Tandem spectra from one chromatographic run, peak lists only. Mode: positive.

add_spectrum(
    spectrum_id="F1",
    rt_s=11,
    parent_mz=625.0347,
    m_z=[331.9535,393.9713,413.9775,415.9741,455.9859,475.9938,477.9887,540.0063,541.0082,558.0163,622.0289,623.0319],
    height=[1,2,2,1,2,2,4,11,1,4,100,19]
)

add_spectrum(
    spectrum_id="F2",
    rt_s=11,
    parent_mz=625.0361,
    m_z=[331.9542,351.9592,393.9702,413.9769,415.9731,455.9869,475.9941,477.9891,540.0054,541.0094,558.0167,622.0288,623.0315],
    height=[1,1,3,2,2,2,3,5,12,2,4,100,18]
)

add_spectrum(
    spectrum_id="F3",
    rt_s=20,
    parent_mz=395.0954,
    m_z=[71.0512,84.0452,124.0390,130.0490,136.0616,137.0466,137.0626,152.0699,187.0670,198.0482,213.0864,220.0596,224.0992,268.1040,269.1087,395.0979],
    height=[4,8,4,56,100,6,6,6,10,8,5,8,5,21,8,10]
)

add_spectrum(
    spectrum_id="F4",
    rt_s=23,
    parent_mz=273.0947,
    m_z=[138.0919,144.0801,147.0915,154.0651,159.0927,172.0760,175.0867,182.0627,200.0706,201.0743,214.0848,215.0945,216.0982,273.0948],
    height=[1,1,1,1,1,3,1,1,23,4,2,100,16,3]
)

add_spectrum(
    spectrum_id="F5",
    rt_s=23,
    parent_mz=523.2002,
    m_z=[144.0635,164.0540,171.0307,180.0356,189.0403,194.0377,212.0423,215.0539,232.0619,233.1036,241.0651,250.0680,255.0972,270.0855,271.0871,273.0949,274.0969,275.1104,276.1044,279.0908,395.1381,521.1454],
    height=[1,2,1,2,1,2,2,2,1,3,2,1,1,2,4,100,13,13,2,2,2,3]
)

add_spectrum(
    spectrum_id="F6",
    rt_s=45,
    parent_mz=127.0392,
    m_z=[109.0290,127.0387],
    height=[13,100]
)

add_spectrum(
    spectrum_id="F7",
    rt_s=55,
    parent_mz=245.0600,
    m_z=[80.0534,108.0470,114.0378,142.0328,143.0359,151.0375,160.0766,165.1046,172.0778,228.0986,229.0727],
    height=[10,15,13,100,7,8,5,7,5,5,9]
)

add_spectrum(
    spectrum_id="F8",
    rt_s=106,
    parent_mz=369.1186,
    m_z=[117.0343,145.0284,146.0320,149.0590,163.0383,164.0462,175.0581,177.0540,178.0591,192.0883,238.0924],
    height=[6,49,4,9,13,4,4,100,10,8,5]
)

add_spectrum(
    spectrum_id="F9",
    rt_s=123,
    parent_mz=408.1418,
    m_z=[138.0662,144.0374,153.0416,166.0455,175.0505,194.0796,195.0570,195.0874,196.0493,196.0916,204.0627,210.0782,217.0699,223.0659,232.0716,235.0797,241.0767,251.0460,269.0559,273.0524,287.0657,320.1070],
    height=[11,18,16,23,17,14,7,29,7,4,21,12,38,12,93,8,100,6,8,8,12,36]
)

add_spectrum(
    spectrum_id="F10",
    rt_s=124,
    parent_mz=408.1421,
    m_z=[138.0670,144.0369,149.0816,153.0427,166.0458,175.0509,194.0797,195.0603,195.0875,196.0503,196.0911,204.0628,210.0772,217.0697,223.0675,232.0722,235.0794,241.0768,269.0568,273.0494,287.0670,320.1079],
    height=[8,15,6,11,22,18,13,7,31,6,6,22,12,42,13,92,10,100,11,10,14,31]
)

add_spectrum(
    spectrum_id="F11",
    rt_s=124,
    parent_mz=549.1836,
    m_z=[138.0663,163.0391,164.0419,195.0878,196.0905],
    height=[5,23,2,100,11]
)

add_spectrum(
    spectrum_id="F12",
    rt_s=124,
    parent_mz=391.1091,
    m_z=[110.0737,138.0659,143.0011,163.0387,195.0879,196.0900,273.0283],
    height=[1,15,1,4,100,10,1]
)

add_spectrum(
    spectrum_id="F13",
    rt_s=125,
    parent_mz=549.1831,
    m_z=[138.0664,145.0287,163.0392,164.0418,195.0878,196.0903],
    height=[6,1,24,2,100,11]
)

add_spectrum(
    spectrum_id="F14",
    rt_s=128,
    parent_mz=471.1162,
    m_z=[84.9623,117.0349,135.0441,145.0280,163.0396,164.0426,187.0284,195.0887,230.9939,231.0183,249.0253,255.0162,273.0244,279.0397,297.0507,315.0616,333.0237,334.0138,335.0199,393.0504,411.0586,429.0695],
    height=[18,9,14,14,100,9,6,56,9,8,7,11,10,7,21,35,10,66,46,7,10,16]
)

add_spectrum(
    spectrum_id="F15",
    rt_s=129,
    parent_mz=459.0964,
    m_z=[135.0432,138.0648,163.0390,179.0024,180.0052,195.0884,196.0897,197.0121,198.0123,200.0001,215.0227,216.0257,217.0275,233.0334,234.0374,311.0456,319.0474,337.0591,338.0610,355.0713,371.0670,389.0779],
    height=[3,5,22,30,3,37,4,77,4,4,100,7,3,62,7,5,8,41,5,8,5,7]
)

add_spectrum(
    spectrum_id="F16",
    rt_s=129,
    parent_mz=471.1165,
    m_z=[84.9600,138.0681,145.0267,163.0400,195.0879,212.9845,229.0060,230.9965,249.0262,255.0130,273.0293,297.0487,315.0634,318.9909,332.0175,333.0192,334.0147,335.0206,336.0215,411.0550,429.0705,468.1712],
    height=[5,7,7,59,45,11,5,18,7,7,9,9,14,18,12,13,95,100,5,10,11,5]
)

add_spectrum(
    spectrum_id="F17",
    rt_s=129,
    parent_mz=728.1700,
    m_z=[163.0398,164.0434,185.0210,195.0873,197.0423,215.0226,215.0511,355.1023,359.0721,371.0695,374.0744,377.0849,378.0885,379.0884,411.0612,429.0734,533.0928,551.1100,585.1162],
    height=[21,2,1,10,1,2,3,1,3,1,3,100,13,2,3,3,2,2,2]
)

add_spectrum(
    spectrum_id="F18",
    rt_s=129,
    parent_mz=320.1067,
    m_z=[84.9599,141.0564,153.0400,179.0005,195.0878,195.9689,197.0124,198.0149,199.9996,213.9797,215.0228,216.0250,218.0083,233.0327,234.0403,315.0648,318.1345],
    height=[8,6,4,33,4,9,84,10,15,28,100,15,9,56,4,4,5]
)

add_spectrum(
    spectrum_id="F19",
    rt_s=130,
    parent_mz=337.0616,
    m_z=[126.0321,138.0661,141.0543,142.0589,145.0287,163.0385,179.0020,195.0880,196.0899,197.0116,211.9399,212.9846,213.9878,215.0225,216.0247,226.9628,228.9730,230.9946,231.9983,233.0339,318.9872,335.0209],
    height=[5,22,100,13,4,6,12,80,6,28,5,40,5,31,3,9,3,66,8,17,3,24]
)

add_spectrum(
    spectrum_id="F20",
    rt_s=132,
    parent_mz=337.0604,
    m_z=[135.0445,138.0651,141.0545,163.0381,179.0017,180.0101,195.0877,197.0117,199.9975,211.9400,212.9839,213.9837,214.9829,215.0228,226.9622,229.9509,230.9951,231.9985,233.0333,319.9918,334.0150,335.0217],
    height=[7,15,80,12,22,4,65,31,5,21,63,11,5,50,19,7,100,12,30,6,4,57]
)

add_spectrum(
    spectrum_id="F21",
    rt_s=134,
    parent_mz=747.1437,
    m_z=[163.0397,177.0550,179.0362,197.0414,199.0391,215.0530,373.0977,377.0876,378.0835,379.0863,391.1003,392.1039,393.0503,393.1061,394.1601,411.0567,429.0697,447.0900,555.0786,729.1337,747.1399],
    height=[14,16,5,5,10,11,4,33,7,4,100,19,4,5,10,6,11,4,5,5,11]
)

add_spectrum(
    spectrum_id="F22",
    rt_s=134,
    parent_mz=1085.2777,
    m_z=[163.0394,177.0565,215.0543,359.0727,374.0763,375.1616,377.0078,377.0850,378.0882,379.0877,380.0918,551.1178,731.1788,732.1851,747.1406],
    height=[13,3,2,2,3,1,1,100,14,3,1,1,5,1,3]
)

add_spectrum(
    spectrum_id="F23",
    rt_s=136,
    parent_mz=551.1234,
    m_z=[135.0446,138.0658,145.0271,163.0393,164.0436,177.0537,195.0876,196.0922,255.0179,393.0559,411.0583,429.0703],
    height=[5,6,2,68,7,4,100,11,2,2,3,6]
)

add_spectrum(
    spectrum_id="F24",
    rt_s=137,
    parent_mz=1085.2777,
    m_z=[163.0408,164.0413,177.0579,215.0481,359.0751,374.0753,377.0851,378.0876,379.0895,729.1378,731.1735,732.1815,747.1369],
    height=[12,1,2,1,2,2,100,19,3,1,3,2,4]
)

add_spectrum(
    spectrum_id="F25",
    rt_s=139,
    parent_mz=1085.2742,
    m_z=[163.0391,377.0836,378.0869,379.0911,383.0702,731.1849,732.1707,747.1331],
    height=[10,100,13,6,2,5,3,3]
)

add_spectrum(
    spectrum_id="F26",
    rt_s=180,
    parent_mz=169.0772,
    m_z=[108.0674,115.0549,123.0904,133.0797,134.0832,142.0634,149.1058,169.0757],
    height=[5,37,6,5,15,10,11,100]
)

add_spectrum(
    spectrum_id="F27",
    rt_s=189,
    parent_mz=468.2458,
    m_z=[84.0472,102.0564,115.0877,135.0461,145.0284,147.0426,163.0396,164.0417,168.1012,177.0555,181.0974,193.0477,197.1285,203.0750,209.0949,215.0702,225.1217,232.0936,257.1360,465.1742,466.1511,466.1966],
    height=[7,5,24,13,9,6,100,6,5,6,11,7,22,5,12,5,5,4,9,11,6,17]
)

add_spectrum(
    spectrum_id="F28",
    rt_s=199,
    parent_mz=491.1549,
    m_z=[120.0814,127.0412,137.0240,163.0396,189.0551,207.0645,242.0571,243.0599,251.0772,257.0816,257.1360,258.0847,269.0777,271.0963,272.1010,297.0755,298.0831,299.0881,475.2188,488.1700,488.1977,489.2169],
    height=[10,6,73,12,22,6,18,7,7,100,18,21,10,14,8,59,13,8,7,6,10,18]
)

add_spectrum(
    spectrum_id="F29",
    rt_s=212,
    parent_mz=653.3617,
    m_z=[155.0796,163.0381,172.1077,173.1140,252.0925,270.1086,285.1987,286.1043,323.1706,324.1747,341.1823,342.1856,351.1694,369.1780,370.1794,454.2709,476.2075,482.2602,483.2655,650.2299,650.3009,651.2523],
    height=[14,16,100,9,6,12,8,6,33,8,87,26,20,66,24,18,6,20,8,12,10,15]
)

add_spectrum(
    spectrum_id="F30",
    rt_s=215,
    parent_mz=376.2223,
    m_z=[108.0800,120.0797,121.0844,122.0605,136.0795,138.0960,148.0766,161.0937,163.0375,165.1015,205.1330,233.1651,234.1672,235.1439,245.0704,261.1601,279.1717,285.1255,332.1381,358.1700,374.1687,376.2233],
    height=[4,8,7,5,5,5,11,5,6,7,6,100,17,13,4,6,15,5,5,7,16,41]
)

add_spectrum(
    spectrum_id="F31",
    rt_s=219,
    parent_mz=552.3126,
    m_z=[137.0219,137.0634,139.0388,163.0405,166.0963,177.0549,184.1093,185.1107,229.1270,257.1354,267.1500,268.1518,271.0942,292.1034,297.0777,357.1342,358.1384,549.2266,549.2614,549.2962,550.2261,550.2849],
    height=[29,8,7,12,11,8,100,18,13,7,15,7,12,10,9,11,8,9,9,9,20,13]
)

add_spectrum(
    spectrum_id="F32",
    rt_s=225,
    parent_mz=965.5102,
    m_z=[85.0322,109.1021,127.0383,145.0503,163.0614,177.0936,211.1448,229.1236,239.1791,240.1837,257.1539,257.1894,267.1745,268.1803,285.1849,286.1885,287.1932,303.1953,304.1988,325.1107,447.2358,465.2448],
    height=[1,1,2,6,4,1,1,5,7,2,3,2,2,1,100,21,3,37,8,2,2,1]
)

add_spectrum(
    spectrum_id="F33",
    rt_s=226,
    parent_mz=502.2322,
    m_z=[136.0746,137.0219,163.0380,175.0431,177.0542,195.0877,230.0804,257.1353,271.1007,283.0951,284.1340,285.1868,295.1116,302.1501,311.0922,455.1949,458.1648,482.1845,499.1725,499.2366,500.1912,500.2301],
    height=[36,35,100,26,33,39,24,34,43,33,22,46,25,27,54,22,27,26,22,29,76,83]
)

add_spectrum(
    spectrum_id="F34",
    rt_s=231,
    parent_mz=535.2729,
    m_z=[120.0804,129.0636,136.0757,137.0242,137.0776,163.0406,193.1585,195.0795,211.1694,212.1009,240.0967,247.1054,257.1281,280.1670,295.1650,351.1155,358.1395,403.1617,532.1905,532.2231,533.1968,533.2964],
    height=[6,11,100,8,10,11,8,8,9,9,11,6,5,5,21,5,7,4,8,8,8,12]
)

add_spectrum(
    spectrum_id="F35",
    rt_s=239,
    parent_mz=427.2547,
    m_z=[84.0452,86.0978,87.1004,129.0673,141.0641,157.1307,163.0409,166.0963,183.1502,195.0845,197.1279,198.1309,199.1788,203.1393,211.1458,225.1233,231.1728,245.0841,328.2209,335.1231,338.2094,425.1664],
    height=[9,100,8,5,8,6,8,6,12,5,90,12,7,36,9,14,5,5,5,4,5,7]
)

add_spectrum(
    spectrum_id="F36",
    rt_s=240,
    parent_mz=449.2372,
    m_z=[120.0808,137.0579,150.0546,206.0851,219.1111,227.0713,244.0947,246.1239,247.1087,255.0674,257.0803,265.1167,332.1930,334.1083,360.1872,378.2017,379.2032,403.2343,446.2048,447.1816,447.2280,449.2350],
    height=[14,6,6,6,13,7,7,18,9,9,7,27,15,6,9,64,12,8,7,10,8,100]
)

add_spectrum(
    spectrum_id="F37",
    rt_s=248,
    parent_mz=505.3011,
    m_z=[70.0661,120.0818,137.0624,141.0669,152.1076,153.1114,155.0826,161.0602,163.0392,180.1019,197.1301,203.0698,209.1278,215.1165,240.1686,268.1574,345.1714,360.2334,406.2253,503.1971,503.2746,505.3017],
    height=[5,7,9,8,49,5,12,16,10,27,7,6,6,4,5,5,5,5,10,7,5,100]
)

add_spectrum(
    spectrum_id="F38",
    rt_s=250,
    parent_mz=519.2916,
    m_z=[86.0983,101.0723,110.0757,120.0811,121.0847,135.0440,163.0382,164.0423,165.1006,197.1302,231.1103,243.1053,261.1236,276.1336,277.1350,278.1507,279.1514,295.1048,389.1846,516.2243,517.1637,517.2270],
    height=[7,11,7,100,21,10,34,8,45,7,7,7,45,34,9,18,9,8,13,8,7,9]
)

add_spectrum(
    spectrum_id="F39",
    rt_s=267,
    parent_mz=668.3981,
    m_z=[86.0974,157.1347,163.0384,195.0819,199.1814,227.1758,241.0803,284.1248,312.1194,313.1212,380.1846,397.2088,398.2108,425.2036,426.2078,427.2102,510.2935,511.2979,538.2867,539.2915,651.3729,666.2767],
    height=[43,5,8,3,11,6,6,10,45,8,3,79,21,100,25,5,6,3,44,10,3,4]
)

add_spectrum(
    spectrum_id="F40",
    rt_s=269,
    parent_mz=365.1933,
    m_z=[135.0448,137.0614,163.0392,188.0710,289.1432,363.1583,365.1940],
    height=[1,2,12,3,9,2,100]
)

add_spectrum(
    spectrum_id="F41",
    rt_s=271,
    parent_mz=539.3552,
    m_z=[86.0974,87.1001,120.0819,131.1169,155.0827,183.0770,199.1800,200.1853,227.1748,228.1817,268.1657,269.1680,296.1611,297.1628,381.2489,382.2516,409.2443,410.2483,411.2506,522.3241,537.2098,537.2621],
    height=[100,7,3,4,8,9,16,2,8,2,20,4,45,9,36,9,42,12,2,3,2,2]
)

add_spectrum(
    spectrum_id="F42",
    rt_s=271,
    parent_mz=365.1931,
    m_z=[99.0421,187.1010,215.1042,289.1415,290.1438,363.1640,365.1939],
    height=[1,1,1,10,2,1,100]
)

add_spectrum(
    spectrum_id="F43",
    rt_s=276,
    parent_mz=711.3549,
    m_z=[85.0653,97.0283,109.0306,127.0378,128.0419,145.0493,169.0854,211.0992,229.1069,230.1089,239.1803,247.1167,248.1197,285.1851,286.1943,295.1697,303.1952,708.2582,708.2966,708.3511,709.2610,709.3279],
    height=[12,5,3,21,3,14,4,10,20,4,3,100,16,14,5,3,4,3,4,6,3,5]
)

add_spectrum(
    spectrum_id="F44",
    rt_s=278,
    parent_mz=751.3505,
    m_z=[85.0658,86.0972,120.0795,159.0902,163.0445,173.0878,224.1376,230.1152,245.1150,294.1440,397.1910,411.2133,476.2073,525.2562,748.2197,748.2802,748.3921,749.2466,749.2963,749.3331,751.3495],
    height=[3,4,4,3,4,3,3,3,6,3,3,3,3,3,3,3,4,3,9,9,100]
)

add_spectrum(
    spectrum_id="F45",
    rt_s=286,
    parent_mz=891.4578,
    m_z=[120.0805,199.1102,227.1019,228.1035,325.1863,362.1722,372.1936,373.1976,390.1645,391.1704,407.1928,408.1954,410.1994,457.2821,485.2745,486.2711,520.2722,539.2479,711.3679,888.2943,888.3655,889.4382],
    height=[9,15,46,5,4,11,22,6,28,6,100,19,4,7,14,6,5,6,8,4,6,5]
)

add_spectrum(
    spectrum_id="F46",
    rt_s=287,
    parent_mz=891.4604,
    m_z=[86.0974,120.0811,181.0975,199.1086,227.1031,228.1064,362.1711,363.1750,372.1928,373.1890,390.1658,391.1673,407.1930,408.1970,457.2814,458.2856,485.2725,486.2786,711.3708,712.3771,874.4325,889.3762],
    height=[4,14,4,18,57,5,10,5,24,5,22,7,100,21,13,4,24,7,5,4,5,4]
)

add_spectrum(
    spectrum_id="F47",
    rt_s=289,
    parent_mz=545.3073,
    m_z=[70.0670,86.0979,120.0809,136.0793,151.1241,163.0379,183.1502,191.0722,192.0760,207.1130,208.1164,211.1477,226.1195,227.1273,320.1898,339.2008,382.1356,384.1508,542.2272,542.2943,543.1624,543.2337],
    height=[4,4,3,5,23,3,4,3,3,100,19,4,49,6,3,21,3,3,4,3,3,6]
)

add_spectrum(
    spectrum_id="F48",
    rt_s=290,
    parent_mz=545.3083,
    m_z=[70.0683,120.0807,130.0655,151.1218,207.1132,208.1160,209.1174,221.1295,226.1185,227.1226,284.0958,292.2007,339.2019,396.2241,405.1479,487.2295,542.2990,543.1688,543.2089],
    height=[4,6,4,27,100,15,3,4,50,8,4,6,22,4,3,12,3,4,6]
)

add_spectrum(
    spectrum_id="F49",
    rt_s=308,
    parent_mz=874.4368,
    m_z=[86.0961,120.0820,156.0979,320.1609,326.2436,327.2477,340.2591,372.1554,372.1898,390.1648,391.1684,392.1800,439.3246,457.2705,462.1923,503.2523,552.4153,871.3828,871.5140,872.3134,872.3987,872.4553],
    height=[7,19,5,21,27,6,7,12,15,100,29,6,23,5,5,6,7,6,5,5,7,9]
)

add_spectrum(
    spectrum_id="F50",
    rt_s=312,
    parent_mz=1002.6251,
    m_z=[152.1081,572.3427,689.4269,760.4600,873.5558,999.3823,1000.4483,1000.5717,1000.6246,1002.6240],
    height=[3,3,4,7,5,3,5,4,4,100]
)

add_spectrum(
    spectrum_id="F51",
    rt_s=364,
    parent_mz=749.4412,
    m_z=[590.3433,592.3349,636.3569,637.3619,705.4099,749.4407],
    height=[4,2,16,7,2,100]
)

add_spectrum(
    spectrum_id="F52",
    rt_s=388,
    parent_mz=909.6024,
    m_z=[154.1221,182.1183,272.1645,295.2018,296.2006,311.2349,366.2736,371.2301,377.1864,394.2713,395.2703,477.3084,478.3113,495.3153,496.3240,576.3736,577.3760,594.3889,595.3907,665.4216,666.4261,778.5084],
    height=[14,68,10,100,15,26,11,12,10,75,17,74,26,45,19,78,34,30,15,83,31,15]
)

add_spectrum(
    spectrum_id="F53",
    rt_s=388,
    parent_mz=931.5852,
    m_z=[818.5036,931.5836],
    height=[4,100]
)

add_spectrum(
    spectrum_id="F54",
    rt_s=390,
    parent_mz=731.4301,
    m_z=[505.2674,572.3466,618.3474,619.3519,731.4325],
    height=[5,4,28,6,100]
)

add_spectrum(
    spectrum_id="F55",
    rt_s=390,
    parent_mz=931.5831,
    m_z=[325.2149,931.5851],
    height=[3,100]
)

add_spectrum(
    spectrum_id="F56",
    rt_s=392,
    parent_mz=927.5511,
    m_z=[86.0976,155.0819,223.1077,302.1505,325.2122,377.1813,438.2993,439.3006,551.3820,927.5530],
    height=[19,24,26,16,82,100,97,50,46,19]
)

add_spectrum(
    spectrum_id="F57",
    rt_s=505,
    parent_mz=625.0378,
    m_z=[289.9432,331.9523,393.9712,413.9759,415.9732,455.9875,457.9830,475.9938,477.9893,540.0057,541.0082,558.0154,622.0289,623.0312],
    height=[1,2,3,2,2,2,1,3,5,13,2,5,100,17]
)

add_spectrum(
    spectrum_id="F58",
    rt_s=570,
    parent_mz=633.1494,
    m_z=[357.0665,633.1486],
    height=[5,100]
)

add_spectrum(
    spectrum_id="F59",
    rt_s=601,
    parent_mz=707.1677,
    m_z=[173.9846,707.1661],
    height=[5,100]
)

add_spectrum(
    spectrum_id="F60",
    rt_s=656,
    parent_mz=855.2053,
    m_z=[295.8993,855.2040],
    height=[3,100]
)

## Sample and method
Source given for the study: food metagenome
Instrument: maXis
Sample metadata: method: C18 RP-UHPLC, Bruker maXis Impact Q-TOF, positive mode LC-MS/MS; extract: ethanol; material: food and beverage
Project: Global Foodomics dataset 3500
